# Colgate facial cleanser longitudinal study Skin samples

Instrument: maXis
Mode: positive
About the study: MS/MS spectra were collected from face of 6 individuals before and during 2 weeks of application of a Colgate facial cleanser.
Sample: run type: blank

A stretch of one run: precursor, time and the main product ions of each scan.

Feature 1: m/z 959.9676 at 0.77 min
|m/e|Height [%]|
|---:|---:|
|220.9727|24|
|250.9045|14|
|369.0891|19|
|371.8517|29|
|380.9172|17|
|445.8125|29|
|520.0894|5|
|520.1367|15|
|531.0595|24|
|557.3062|9|
|565.9594|58|
|566.9175|38|
|571.1647|28|
|589.9404|20|
|667.3292|10|
|692.5333|25|
|783.1525|18|
|856.9601|23|
|921.9644|13|
|957.9822|7|
|959.9735|100|

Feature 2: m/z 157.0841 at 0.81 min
|m/e|Height [%]|
|---:|---:|
|97.0641|34|
|99.0407|12|
|111.0731|25|
|112.0494|24|
|113.9652|21|
|116.9732|24|
|125.0033|19|
|157.0838|100|

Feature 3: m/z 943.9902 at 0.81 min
|m/e|Height [%]|
|---:|---:|
|241.1012|13|
|281.1328|8|
|454.9236|7|
|474.9696|10|
|480.5019|12|
|501.1566|8|
|502.1621|5|
|509.8913|6|
|535.0366|4|
|593.3323|2|
|692.7666|9|
|827.0950|3|
|927.8879|4|
|943.9925|100|

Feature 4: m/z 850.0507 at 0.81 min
|m/e|Height [%]|
|---:|---:|
|154.9934|4|
|184.0974|3|
|224.9183|3|
|234.9595|3|
|245.9514|9|
|246.9252|3|
|255.9762|3|
|265.1377|3|
|297.9301|3|
|299.9332|11|
|317.9329|3|
|319.9336|7|
|342.9332|4|
|359.9338|4|
|365.9372|3|
|366.1372|5|
|391.9684|6|
|429.9382|3|
|432.9454|3|
|443.0574|3|
|448.2537|3|
|449.9603|4|
|507.2782|3|
|523.9554|3|
|543.9791|5|
|545.9790|4|
|563.9763|6|
|571.2010|4|
|584.9714|3|
|636.0114|4|
|655.9752|3|
|675.9647|17|
|676.9958|3|
|807.9974|100|
|808.9999|19|
|850.0480|28|

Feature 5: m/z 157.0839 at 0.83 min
|m/e|Height [%]|
|---:|---:|
|95.0845|19|
|116.9720|18|
|131.9709|17|
|139.0382|14|
|157.0826|100|

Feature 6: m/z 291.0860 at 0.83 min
|m/e|Height [%]|
|---:|---:|
|123.0416|22|
|139.0402|100|
|165.0531|45|
|175.8747|31|
|179.0708|27|
|206.9713|22|
|224.0866|9|
|256.0015|14|
|259.1967|24|
|267.9186|19|
|268.0004|21|
|272.0529|35|
|273.0852|21|

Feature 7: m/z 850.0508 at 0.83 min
|m/e|Height [%]|
|---:|---:|
|173.9928|5|
|212.9020|3|
|227.9262|4|
|228.9116|5|
|229.9206|4|
|248.9059|4|
|261.0174|3|
|276.9807|6|
|299.9259|8|
|311.0154|4|
|315.0333|4|
|330.9766|3|
|357.9510|3|
|359.9484|6|
|389.9666|3|
|409.9531|4|
|411.9338|7|
|429.9476|4|
|431.9374|6|
|434.9445|3|
|472.9387|3|
|493.9747|4|
|524.9485|5|
|543.9656|7|
|564.0027|4|
|564.9681|4|
|575.9637|3|
|583.9838|5|
|675.9835|22|
|695.9845|4|
|807.8811|3|
|808.0026|100|
|808.3093|7|
|809.0071|17|
|809.9979|7|
|850.0511|34|

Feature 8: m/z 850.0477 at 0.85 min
|m/e|Height [%]|
|---:|---:|
|167.9380|3|
|227.9336|9|
|228.9289|4|
|245.9399|12|
|247.9400|5|
|291.9380|3|
|297.9394|4|
|299.9283|7|
|317.9371|3|
|319.9366|6|
|340.9074|3|
|347.9966|4|
|348.9786|4|
|359.9451|4|
|364.1074|3|
|381.9518|3|
|411.9487|3|
|421.0760|3|
|429.9455|4|
|431.9545|3|
|451.9512|3|
|459.1090|3|
|471.9632|9|
|481.9606|2|
|543.9667|7|
|563.9564|6|
|583.9739|3|
|635.9586|3|
|655.9718|4|
|675.9796|9|
|693.9785|3|
|695.9951|3|
|808.0033|100|
|809.0020|13|
|810.9916|3|
|850.0411|20|

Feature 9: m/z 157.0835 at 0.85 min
|m/e|Height [%]|
|---:|---:|
|97.0670|27|
|106.9997|7|
|125.0004|11|
|152.9975|10|
|157.0849|100|

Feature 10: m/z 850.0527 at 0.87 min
|m/e|Height [%]|
|---:|---:|
|212.9254|4|
|226.9218|4|
|234.9652|5|
|236.9637|4|
|248.9156|6|
|254.9799|5|
|275.9926|4|
|299.9314|7|
|319.9314|4|
|320.9245|4|
|330.9751|4|
|339.9420|5|
|348.9636|4|
|359.0682|4|
|359.9537|5|
|360.9378|4|
|388.9935|4|
|411.9348|3|
|441.9902|5|
|451.9492|8|
|460.9983|4|
|525.9573|4|
|543.9708|13|
|561.9724|4|
|563.9644|7|
|584.9600|3|
|655.9802|6|
|657.0048|4|
|675.9763|13|
|677.0309|4|
|696.0106|4|
|807.8590|3|
|808.0046|100|
|809.0103|14|
|809.9971|7|
|850.0510|50|

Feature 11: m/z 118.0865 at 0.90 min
|m/e|Height [%]|
|---:|---:|
|117.0865|17|
|118.0498|23|
|118.0868|100|
|118.1215|24|

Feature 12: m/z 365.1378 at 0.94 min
|m/e|Height [%]|
|---:|---:|
|168.0715|73|
|188.0608|16|
|198.0163|67|
|206.0892|55|
|210.0868|63|
|211.0326|93|
|251.0528|63|
|271.1938|64|
|304.2366|67|
|307.1106|45|
|343.8824|57|
|347.0847|100|
|363.1154|66|

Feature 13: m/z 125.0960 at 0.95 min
|m/e|Height [%]|
|---:|---:|
|84.9615|41|
|125.0948|100|

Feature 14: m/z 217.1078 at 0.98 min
|m/e|Height [%]|
|---:|---:|
|101.9816|11|
|125.1320|14|
|143.1067|13|
|155.0635|9|
|159.0114|15|
|166.9812|8|
|183.0434|11|
|199.0925|9|
|199.1277|10|
|201.1078|8|
|217.1073|100|

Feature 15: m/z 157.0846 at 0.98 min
|m/e|Height [%]|
|---:|---:|
|93.0700|20|
|94.0746|23|
|99.0444|18|
|106.9926|17|
|121.0679|18|
|140.0315|18|
|148.0131|15|
|157.0842|100|

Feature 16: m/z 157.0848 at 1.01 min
|m/e|Height [%]|
|---:|---:|
|99.0368|8|
|106.9915|18|
|124.9980|9|
|125.0917|7|
|157.0847|100|

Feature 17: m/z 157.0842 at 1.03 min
|m/e|Height [%]|
|---:|---:|
|124.9991|14|
|141.0874|11|
|148.0487|4|
|152.9553|11|
|157.0825|100|

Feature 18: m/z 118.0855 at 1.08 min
|m/e|Height [%]|
|---:|---:|
|118.0866|100|
|118.1207|18|

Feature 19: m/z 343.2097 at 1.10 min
|m/e|Height [%]|
|---:|---:|
|105.0350|11|
|163.0773|24|
|183.0620|10|
|183.0980|100|
|184.1045|7|
|199.1669|9|
|201.0526|8|
|209.0826|8|
|210.1142|5|
|249.1730|10|
|267.1845|4|
|274.0559|8|
|313.0171|5|
|325.2880|8|
|326.0174|6|
|327.0218|8|
|341.1556|11|

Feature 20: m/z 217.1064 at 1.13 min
|m/e|Height [%]|
|---:|---:|
|183.1036|69|
|201.1137|29|
|217.1066|100|

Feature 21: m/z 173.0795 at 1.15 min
|m/e|Height [%]|
|---:|---:|
|112.8529|23|
|136.9334|32|
|155.0722|80|
|155.1130|31|
|157.0918|100|
|166.1864|11|
|167.9765|80|
|168.0264|68|

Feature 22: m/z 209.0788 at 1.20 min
|m/e|Height [%]|
|---:|---:|
|100.9684|15|
|136.0530|16|
|148.1113|22|
|162.0594|19|
|209.0805|100|

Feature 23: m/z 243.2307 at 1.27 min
|m/e|Height [%]|
|---:|---:|
|109.1019|26|
|143.1115|39|
|163.9736|32|
|165.0860|23|
|179.0641|23|
|181.0861|34|
|183.0988|100|
|195.0610|40|
|209.1557|27|
|227.1217|28|

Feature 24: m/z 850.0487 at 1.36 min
|m/e|Height [%]|
|---:|---:|
|153.9844|7|
|206.0061|5|
|228.9046|6|
|229.9199|9|
|243.9818|6|
|260.9630|5|
|267.0141|5|
|274.9692|6|
|299.9209|6|
|309.9457|5|
|317.9389|7|
|319.9258|5|
|340.9126|6|
|348.9778|6|
|349.9552|6|
|357.9415|6|
|426.1791|5|
|431.9430|6|
|432.9175|5|
|440.9880|6|
|521.9626|6|
|543.9630|5|
|552.8879|5|
|561.9584|4|
|563.9621|6|
|571.1989|5|
|628.9868|6|
|635.9797|5|
|655.9764|5|
|675.9713|27|
|676.9820|8|
|689.3254|7|
|693.9918|9|
|808.0079|100|
|808.9985|23|
|850.0458|30|

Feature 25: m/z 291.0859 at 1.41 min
|m/e|Height [%]|
|---:|---:|
|123.0462|41|
|133.9887|14|
|134.0182|15|
|139.0469|32|
|140.0422|16|
|147.0397|22|
|165.0531|47|
|166.0605|10|
|181.0448|14|
|184.9914|14|
|199.0658|13|
|203.0720|11|
|207.0715|23|
|245.0684|11|
|251.0442|10|
|289.0810|18|
|291.0888|100|

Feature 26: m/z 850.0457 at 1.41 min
|m/e|Height [%]|
|---:|---:|
|188.9590|4|
|217.0731|3|
|234.9634|4|
|299.9368|3|
|319.9355|4|
|320.9187|3|
|337.9359|3|
|340.8359|3|
|348.9706|4|
|359.9372|4|
|391.1379|3|
|420.9325|2|
|422.9816|2|
|431.1479|3|
|431.9469|4|
|436.9649|3|
|439.9778|3|
|461.9385|4|
|467.1958|3|
|479.9980|4|
|543.9598|4|
|552.0018|3|
|557.2243|3|
|560.0095|2|
|561.9557|2|
|563.9602|8|
|583.9747|3|
|635.9977|3|
|655.9871|4|
|675.9696|18|
|680.9477|2|
|807.8437|3|
|808.0004|100|
|809.0035|11|
|810.0124|5|
|850.0451|49|

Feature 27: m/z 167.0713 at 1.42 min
|m/e|Height [%]|
|---:|---:|
|105.9613|22|
|121.0229|4|
|121.0674|24|
|121.1048|33|
|143.9935|20|
|149.0947|17|
|149.1321|24|
|167.0685|100|

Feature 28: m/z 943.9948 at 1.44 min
|m/e|Height [%]|
|---:|---:|
|170.0267|7|
|183.8717|1|
|243.1237|6|
|251.0878|4|
|265.0723|6|
|330.9505|7|
|364.1627|5|
|476.9975|3|
|501.1442|6|
|566.8409|7|
|571.1220|2|
|584.9324|2|
|730.2209|2|
|773.9499|5|
|902.0058|2|
|941.7312|6|
|943.9931|100|

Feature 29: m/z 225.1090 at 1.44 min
|m/e|Height [%]|
|---:|---:|
|141.9545|15|
|173.9848|25|
|203.0515|10|
|207.0710|16|
|207.1032|18|
|207.1635|3|
|208.1487|15|
|225.1129|100|

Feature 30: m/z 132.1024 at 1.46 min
|m/e|Height [%]|
|---:|---:|
|86.0883|24|
|100.9434|28|
|113.0625|24|
|132.1050|100|

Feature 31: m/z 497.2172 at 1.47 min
|m/e|Height [%]|
|---:|---:|
|139.0430|10|
|143.0977|7|
|147.0445|7|
|167.0723|22|
|209.0838|7|
|260.0884|8|
|293.1763|6|
|297.1222|9|
|298.1274|11|
|300.1145|10|
|317.1224|16|
|319.2236|8|
|330.0188|11|
|336.1452|8|
|336.6597|3|
|337.1020|100|
|338.1116|33|
|429.4372|4|
|462.0058|10|
|485.2839|7|

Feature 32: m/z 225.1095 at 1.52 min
|m/e|Height [%]|
|---:|---:|
|139.0736|10|
|167.0784|5|
|169.0440|9|
|179.0691|9|
|179.9734|9|
|182.9843|6|
|183.1014|13|
|184.0743|8|
|185.0848|8|
|225.1096|100|

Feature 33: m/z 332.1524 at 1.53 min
|m/e|Height [%]|
|---:|---:|
|132.1017|23|
|137.0582|21|
|149.0634|100|
|167.0703|21|
|183.0992|23|
|223.0652|14|
|315.2528|15|
|316.1287|13|
|328.1611|19|
|330.2500|19|

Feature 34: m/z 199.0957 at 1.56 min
|m/e|Height [%]|
|---:|---:|
|153.0919|57|
|157.0873|25|
|158.0015|28|
|174.9751|35|
|181.0558|50|
|181.1161|15|
|183.1030|100|

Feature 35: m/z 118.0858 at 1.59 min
|m/e|Height [%]|
|---:|---:|
|117.9330|11|
|118.0852|100|

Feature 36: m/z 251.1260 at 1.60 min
|m/e|Height [%]|
|---:|---:|
|105.0712|46|
|232.2161|14|
|247.0957|100|
|249.1163|62|

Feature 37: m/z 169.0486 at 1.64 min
|m/e|Height [%]|
|---:|---:|
|123.0370|17|
|137.0568|20|
|141.0510|19|
|169.0518|100|

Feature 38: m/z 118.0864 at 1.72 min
|m/e|Height [%]|
|---:|---:|
|118.0646|24|
|118.0872|100|
|118.1229|28|

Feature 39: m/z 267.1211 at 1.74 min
|m/e|Height [%]|
|---:|---:|
|135.1136|13|
|141.0876|18|
|158.1212|5|
|169.0107|17|
|193.0893|15|
|227.0916|24|
|230.1251|11|
|243.0051|18|
|244.0397|14|
|249.1518|14|
|265.0756|12|
|265.1117|21|
|265.2669|16|
|267.1206|100|

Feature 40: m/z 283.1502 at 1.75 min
|m/e|Height [%]|
|---:|---:|
|84.0786|37|
|103.0740|19|
|112.1189|33|
|121.1022|24|
|167.1447|39|
|173.1012|30|
|186.0928|21|
|196.1283|25|
|205.1869|13|
|219.2049|17|
|223.0887|36|
|225.1160|56|
|225.2259|27|
|237.1150|28|
|243.2324|24|
|244.2335|31|
|246.2400|23|
|247.2470|26|
|265.1467|13|
|266.1093|37|
|281.1437|32|
|281.2582|13|
|283.1516|100|
